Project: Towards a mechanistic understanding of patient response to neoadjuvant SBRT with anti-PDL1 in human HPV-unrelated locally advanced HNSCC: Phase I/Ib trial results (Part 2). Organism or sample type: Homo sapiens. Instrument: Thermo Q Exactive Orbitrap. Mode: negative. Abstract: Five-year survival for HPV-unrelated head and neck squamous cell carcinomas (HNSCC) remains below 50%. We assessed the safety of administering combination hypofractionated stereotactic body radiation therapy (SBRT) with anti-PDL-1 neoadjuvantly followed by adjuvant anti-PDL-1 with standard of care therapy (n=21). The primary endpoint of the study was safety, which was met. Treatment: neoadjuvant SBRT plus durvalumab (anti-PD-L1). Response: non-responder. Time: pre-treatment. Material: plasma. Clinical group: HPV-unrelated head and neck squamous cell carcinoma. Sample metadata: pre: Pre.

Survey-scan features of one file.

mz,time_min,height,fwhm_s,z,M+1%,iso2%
427.007,0.62,2.5e6,1,1,10,-
389.060,0.62,1.1e6,1,-,-,-
173.008,0.62,7.3e5,3,-,-,-
757.044,0.62,3.6e5,1,-,-,-
476.083,0.62,2.4e5,1,-,-,-
191.019,0.62,2.1e7,3,1,6,1
146.045,0.62,9.0e6,2,1,5,1
215.067,0.62,3.8e6,3,1,7,-
132.029,0.62,3.5e6,1,1,4,-
146.866,0.62,1.5e6,1,-,-,-
144.869,0.62,1.5e6,1,-,-,-
194.946,0.62,1.1e6,1,-,-,-
134.893,0.62,1.1e6,1,-,-,-
133.013,0.62,1.0e6,3,-,-,-
196.842,0.62,9.6e5,2,-,-,-
411.030,0.62,8.4e5,1,-,-,-
193.034,0.62,7.0e5,2,-,-,-
111.007,0.62,6.9e5,3,-,-,-
198.839,0.62,6.4e5,2,-,-,-
176.935,0.62,6.2e5,1,-,-,-
147.029,0.62,4.9e5,2,-,-,-
129.018,0.62,4.9e5,2,-,-,-
192.889,0.62,4.5e5,1,-,-,-
148.863,0.62,4.3e5,1,-,-,-
274.105,0.62,3.7e5,1,-,-,-
136.890,0.62,3.5e5,1,-,-,-
145.013,0.62,3.2e5,2,-,-,-
170.832,0.62,3.2e5,1,-,-,-
386.976,0.62,2.7e5,1,-,-,-
379.971,0.62,2.3e5,2,-,-,-
149.008,0.62,2.2e5,3,-,-,-
88.987,0.62,2.2e5,1,-,-,-
85.028,0.62,2.0e5,1,-,-,-
96.968,0.63,2.9e7,2,-,-,-
132.945,0.63,5.0e6,2,-,-,-
78.958,0.63,4.2e6,2,-,-,-
351.012,0.63,2.0e6,1,1,11,-
313.065,0.63,1.8e6,1,-,-,-
134.942,0.63,1.7e6,1,-,-,-
195.050,0.63,1.6e6,1,-,-,-
135.029,0.63,1.6e6,1,-,-,-
117.018,0.63,1.0e6,2,-,-,-
165.039,0.63,9.6e5,1,-,-,-
179.055,0.63,8.5e5,1,-,-,-
296.038,0.63,7.6e5,1,-,-,-
140.975,0.63,5.4e5,1,-,-,-
199.969,0.63,5.4e5,2,-,-,-
142.972,0.63,5.2e5,1,-,-,-
70.945,0.63,4.3e5,1,-,-,-
203.067,0.63,3.8e5,2,-,-,-
149.044,0.63,3.6e5,2,-,-,-
72.942,0.63,3.2e5,1,-,-,-
87.971,0.63,3.0e5,1,-,-,-
426.022,0.63,2.9e5,2,-,-,-
308.099,0.63,2.8e5,2,-,-,-
154.927,0.63,2.8e6,1,-,-,-
130.888,0.63,1.2e6,2,1,12,46
128.891,0.63,1.1e6,2,1,11,-
212.886,0.63,1.1e6,1,-,-,-
239.016,0.63,8.1e5,2,-,-,-
162.841,0.63,3.2e5,1,-,-,-
105.018,0.63,2.7e5,2,-,-,-
136.916,0.63,2.3e5,1,-,-,-
92.926,0.64,6.6e7,2,-,-,-
94.924,0.64,4.5e7,2,-,-,-
268.801,0.64,1.4e7,1,-,-,-
270.798,0.64,8.9e6,1,-,-,-
266.804,0.64,8.5e6,1,-,-,-
96.921,0.64,7.7e6,2,-,-,-
152.883,0.64,7.1e6,1,-,-,-
150.885,0.64,6.8e6,1,-,-,-
288.778,0.64,4.5e6,2,-,-,-
210.842,0.64,4.5e6,1,-,-,-
326.759,0.64,3.6e6,1,-,-,-
208.845,0.64,3.2e6,1,-,-,-
272.795,0.64,3.0e6,1,-,-,-
328.756,0.64,2.8e6,1,-,-,-
284.775,0.64,2.7e6,1,-,-,-
212.839,0.64,2.3e6,1,-,-,-
154.880,0.64,2.2e6,1,-,-,-
324.762,0.64,1.9e6,1,-,-,-
386.715,0.64,1.8e6,1,-,-,-
384.718,0.64,1.8e6,1,-,-,-
444.674,0.64,1.7e6,1,-,-,-
286.772,0.64,1.7e6,1,-,-,-
502.632,0.64,1.6e6,1,-,-,-
282.778,0.64,1.5e6,1,-,-,-
442.677,0.64,1.5e6,1,-,-,-
290.775,0.64,1.5e6,2,-,-,-
446.671,0.64,1.1e6,1,-,-,-
330.754,0.64,1.1e6,1,-,-,-
500.635,0.64,1.1e6,1,-,-,-
562.588,0.64,1.0e6,1,-,-,-
388.712,0.64,9.9e5,1,-,-,-
560.591,0.64,9.4e5,1,-,-,-
382.721,0.64,7.9e5,1,-,-,-
330.801,0.64,5.0e5,1,-,-,-
274.792,0.64,4.8e5,1,-,-,-
234.868,0.64,4.3e5,2,-,-,-
164.839,0.64,3.6e5,1,-,-,-
292.827,0.64,2.5e5,1,-,-,-
236.865,0.64,2.4e5,2,-,-,-
138.920,0.64,2.4e5,2,-,-,-
294.824,0.64,2.2e5,1,-,-,-
352.783,0.64,2.0e5,1,-,-,-
108.901,0.64,2.2e6,2,-,-,-
278.830,0.64,1.6e6,1,-,-,-
110.898,0.64,1.3e6,1,-,-,-
276.832,0.64,1.3e6,1,-,-,-
220.871,0.64,9.8e5,2,-,-,-
262.900,0.64,8.8e5,1,-,-,-
280.827,0.64,7.3e5,1,-,-,-
222.868,0.64,2.3e5,1,-,-,-
112.895,0.64,2.0e5,1,-,-,-
89.023,0.65,2.0e8,1,1,3,1
201.037,0.65,3.3e7,1,-,-,-
146.982,0.65,2.7e7,1,1,3,30
102.955,0.65,1.4e7,2,1,1,34
128.034,0.65,3.0e6,2,1,5,-
288.858,0.65,1.2e6,1,-,-,-
286.861,0.65,1.2e6,1,-,-,-
203.020,0.65,1.1e6,2,-,-,-
228.902,0.65,1.0e6,2,-,-,-
282.958,0.65,1.0e6,2,-,-,-
218.873,0.65,1.0e6,2,-,-,-
272.929,0.65,9.8e5,1,-,-,-
160.914,0.65,8.0e5,1,-,-,-
332.885,0.65,7.4e5,1,-,-,-
181.965,0.65,7.3e5,1,-,-,-
340.916,0.65,7.2e5,1,-,-,-
274.926,0.65,6.9e5,1,-,-,-
257.075,0.65,6.9e5,1,-,-,-
230.899,0.65,6.8e5,2,-,-,-
78.917,0.65,5.6e5,2,-,-,-
80.915,0.65,5.6e5,2,-,-,-
162.911,0.65,4.6e5,2,-,-,-
162.956,0.65,4.2e5,1,-,-,-
290.856,0.65,3.9e5,1,-,-,-
302.874,0.65,3.8e5,1,-,-,-
205.017,0.65,3.5e5,2,-,-,-
161.993,0.65,3.0e5,1,-,-,-
131.045,0.65,3.0e5,2,-,-,-
300.877,0.65,2.9e5,1,-,-,-
183.962,0.65,2.6e5,1,-,-,-
302.835,0.65,2.5e5,1,-,-,-
136.050,0.65,2.2e5,4,-,-,-
116.034,0.65,2.0e5,1,-,-,-
157.011,0.66,1.3e7,1,1,4,-
215.032,0.66,9.3e6,2,1,7,32
145.061,0.66,6.5e6,2,1,5,-
124.006,0.66,5.0e6,2,-,-,-
269.088,0.66,4.3e6,1,-,-,-
116.971,0.66,2.7e6,2,-,-,-
238.931,0.66,1.3e6,3,-,-,-
118.968,0.66,9.3e5,2,-,-,-
296.890,0.66,7.6e5,2,-,-,-
224.999,0.66,7.5e5,1,-,-,-
170.943,0.66,7.2e5,2,-,-,-
292.987,0.66,6.6e5,1,-,-,-
104.034,0.66,5.6e5,2,-,-,-
350.945,0.66,4.8e5,1,-,-,-
298.887,0.66,4.5e5,2,-,-,-
240.928,0.66,3.8e5,2,-,-,-
242.918,0.66,3.6e5,1,-,-,-
106.040,0.66,3.6e5,5,-,-,-
98.023,0.66,3.6e5,4,-,-,-
118.929,0.66,3.3e5,2,-,-,-
184.959,0.66,3.3e5,2,-,-,-
271.103,0.66,3.1e5,1,-,-,-
296.973,0.66,3.1e5,1,-,-,-
267.072,0.66,3.0e5,1,-,-,-
126.002,0.66,2.9e5,2,-,-,-
360.974,0.66,2.7e5,2,-,-,-
172.940,0.66,2.6e5,2,-,-,-
364.961,0.66,2.6e5,1,-,-,-
308.916,0.66,2.4e5,6,-,-,-
364.877,0.66,2.2e5,1,-,-,-
378.893,0.66,2.0e5,1,-,-,-
312.864,0.66,2.0e5,1,-,-,-
167.020,0.66,3.0e7,2,1,5,-
87.007,0.66,1.1e7,2,1,3,-
103.039,0.66,8.0e6,2,1,4,-
141.016,0.66,5.8e6,3,1,3,-
171.026,0.66,3.3e6,2,1,5,-
101.023,0.66,1.7e6,2,-,-,-
213.049,0.66,1.1e6,2,-,-,-
119.034,0.66,1.1e6,2,-,-,-
71.012,0.66,1.0e6,2,-,-,-
88.039,0.66,8.9e5,2,-,-,-
154.995,0.66,8.7e5,1,-,-,-
306.919,0.66,7.3e5,6,-,-,-
252.947,0.66,7.0e5,1,-,-,-
118.050,0.66,6.4e5,2,-,-,-
235.008,0.66,6.4e5,1,-,-,-
217.048,0.66,6.0e5,1,-,-,-
320.935,0.66,5.7e5,2,-,-,-
156.027,0.66,4.8e5,2,-,-,-
74.023,0.66,4.8e5,2,-,-,-
164.956,0.66,4.7e5,2,-,-,-
334.950,0.66,4.4e5,1,-,-,-
